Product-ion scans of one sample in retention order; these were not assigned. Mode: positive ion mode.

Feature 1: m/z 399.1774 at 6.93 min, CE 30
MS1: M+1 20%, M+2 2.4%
162.055 1000

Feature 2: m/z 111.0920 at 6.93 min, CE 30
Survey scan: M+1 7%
70.065 212; 111.092 1000

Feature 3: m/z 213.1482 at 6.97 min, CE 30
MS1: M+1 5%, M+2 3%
150.086 106; 151.092 373; 151.125 63; 152.098 168; 194.109 275; 195.115 1000; 196.121 434

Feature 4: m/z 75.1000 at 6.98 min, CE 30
75.100 1000

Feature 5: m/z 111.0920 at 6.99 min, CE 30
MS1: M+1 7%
70.065 218; 111.092 1000

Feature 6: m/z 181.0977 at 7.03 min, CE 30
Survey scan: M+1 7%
86.060 1000; 181.098 118

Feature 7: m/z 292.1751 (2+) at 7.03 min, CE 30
60.081 298; 67.055 133; 79.055 146; 81.070 197; 85.029 1000; 88.040 160; 91.055 145; 93.070 229; 95.086 240; 105.070 110; 107.086 113; 119.086 120; 121.102 105; 131.086 113; 133.102 110; 144.102 99; 148.597 95; 168.612 180; 181.621 98; 194.628 81; 201.636 114; 209.652 82; 222.659 234; 272.187 96; 284.187 83; 324.217 81; 352.249 85; 418.296 101

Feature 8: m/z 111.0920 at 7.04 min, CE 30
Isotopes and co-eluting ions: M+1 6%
70.065 213; 111.092 1000

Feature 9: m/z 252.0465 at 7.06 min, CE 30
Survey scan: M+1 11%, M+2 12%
202.165 1000; 252.048 732

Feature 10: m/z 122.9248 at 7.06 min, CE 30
73.881 926; 98.012 1000

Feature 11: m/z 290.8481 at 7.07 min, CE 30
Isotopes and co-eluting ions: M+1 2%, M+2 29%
122.925 1000; 206.887 87

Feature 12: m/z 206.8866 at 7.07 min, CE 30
122.925 1000

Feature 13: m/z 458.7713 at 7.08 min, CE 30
122.925 1000; 206.887 500; 290.849 64

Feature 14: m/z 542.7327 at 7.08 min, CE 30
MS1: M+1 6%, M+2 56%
122.925 1000; 206.887 805; 290.848 285

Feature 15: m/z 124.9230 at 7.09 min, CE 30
51.997 1000; 80.972 950

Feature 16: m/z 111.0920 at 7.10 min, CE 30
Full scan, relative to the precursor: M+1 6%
70.065 218; 111.092 1000

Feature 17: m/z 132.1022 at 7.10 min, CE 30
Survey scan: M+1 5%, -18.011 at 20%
86.097 1000

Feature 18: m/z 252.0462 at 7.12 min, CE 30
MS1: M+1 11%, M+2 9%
59.087 785; 96.998 1000

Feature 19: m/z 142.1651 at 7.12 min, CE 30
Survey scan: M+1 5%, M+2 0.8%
96.159 1000

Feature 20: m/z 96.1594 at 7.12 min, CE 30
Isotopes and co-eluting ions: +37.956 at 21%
79.054 183; 81.058 1000

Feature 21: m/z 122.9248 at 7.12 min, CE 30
71.975 984; 84.040 825; 102.116 1000

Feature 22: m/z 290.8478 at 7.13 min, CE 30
122.925 1000; 206.887 83

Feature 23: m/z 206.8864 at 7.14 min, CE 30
122.925 1000

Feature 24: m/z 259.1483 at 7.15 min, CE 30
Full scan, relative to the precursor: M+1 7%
52.193 577; 62.449 633; 67.169 505; 182.159 550; 200.755 1000

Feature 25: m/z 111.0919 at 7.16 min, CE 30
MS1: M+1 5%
70.065 223; 111.092 1000

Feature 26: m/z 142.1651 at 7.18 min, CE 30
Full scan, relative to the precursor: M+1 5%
96.159 1000

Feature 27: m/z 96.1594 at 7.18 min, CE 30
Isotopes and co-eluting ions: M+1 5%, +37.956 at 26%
68.050 152; 80.050 172; 81.057 1000

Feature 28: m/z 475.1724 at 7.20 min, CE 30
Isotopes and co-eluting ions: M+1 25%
271.144 59; 299.140 1000; 475.172 78

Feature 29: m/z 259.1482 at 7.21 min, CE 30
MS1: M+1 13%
52.568 166; 125.389 188; 126.066 318; 127.070 846; 129.617 167; 133.185 184; 197.445 1000; 226.661 171

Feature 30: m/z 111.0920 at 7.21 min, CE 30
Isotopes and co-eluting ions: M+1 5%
70.065 223; 111.092 1000

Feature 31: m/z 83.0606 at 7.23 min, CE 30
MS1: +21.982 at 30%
56.050 16; 83.061 1000

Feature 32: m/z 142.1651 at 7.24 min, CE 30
58.012 94; 63.746 73; 66.598 79; 86.096 369; 95.660 83; 96.053 319; 96.159 1000; 100.656 76; 101.466 77; 134.462 83

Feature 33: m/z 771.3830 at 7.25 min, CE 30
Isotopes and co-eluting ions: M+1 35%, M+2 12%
345.182 459; 470.266 769; 595.350 1000; 771.383 591

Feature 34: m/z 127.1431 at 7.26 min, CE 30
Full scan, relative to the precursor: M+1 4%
66.116 69; 68.130 181; 127.143 1000

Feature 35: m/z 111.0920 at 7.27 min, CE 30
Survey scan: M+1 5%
70.065 219; 111.092 1000

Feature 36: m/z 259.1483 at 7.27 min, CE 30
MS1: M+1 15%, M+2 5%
69.028 581; 114.091 1000; 172.166 621; 178.801 667

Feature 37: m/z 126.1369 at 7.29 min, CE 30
65.109 51; 66.116 48; 67.123 156; 68.130 107; 126.137 1000

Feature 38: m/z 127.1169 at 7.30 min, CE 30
66.116 336; 68.130 1000

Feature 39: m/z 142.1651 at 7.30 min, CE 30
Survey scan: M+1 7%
54.042 203; 58.898 159; 86.096 1000; 96.053 730; 113.964 222; 142.165 383

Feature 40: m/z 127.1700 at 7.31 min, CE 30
66.116 374; 68.130 1000

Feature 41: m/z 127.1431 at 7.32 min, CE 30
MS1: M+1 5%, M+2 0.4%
66.116 70; 68.130 185; 127.143 1000

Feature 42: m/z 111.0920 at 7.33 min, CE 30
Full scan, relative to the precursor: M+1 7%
70.065 212; 111.092 1000

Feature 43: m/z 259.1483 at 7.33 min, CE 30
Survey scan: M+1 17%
59.707 874; 61.140 867; 69.903 1000; 163.832 903

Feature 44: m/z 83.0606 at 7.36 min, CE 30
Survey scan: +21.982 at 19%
56.050 29; 83.061 1000

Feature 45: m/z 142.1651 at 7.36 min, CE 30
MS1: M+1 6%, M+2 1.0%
96.159 1000

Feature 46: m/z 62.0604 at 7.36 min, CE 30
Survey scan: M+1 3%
62.060 1000

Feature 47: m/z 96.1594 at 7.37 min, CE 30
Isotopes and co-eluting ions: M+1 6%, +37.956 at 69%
79.055 271; 81.057 1000

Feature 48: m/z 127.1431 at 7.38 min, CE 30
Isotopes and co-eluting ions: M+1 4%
66.116 64; 68.130 181; 127.143 1000

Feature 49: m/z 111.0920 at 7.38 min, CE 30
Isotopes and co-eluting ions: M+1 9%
70.065 218; 111.092 1000

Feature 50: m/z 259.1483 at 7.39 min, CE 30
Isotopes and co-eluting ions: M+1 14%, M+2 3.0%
62.897 681; 144.081 1000

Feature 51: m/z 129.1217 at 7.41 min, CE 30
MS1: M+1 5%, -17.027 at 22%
100.095 50; 112.095 1000; 129.122 315

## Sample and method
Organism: Homo sapiens
Acquired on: Thermo Q Exactive Plus Orbitrap
Material: jejunum lumen supernatant
Method: HILIC, positive mode
Time: time point 10
Run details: factor: Time point 10
Project: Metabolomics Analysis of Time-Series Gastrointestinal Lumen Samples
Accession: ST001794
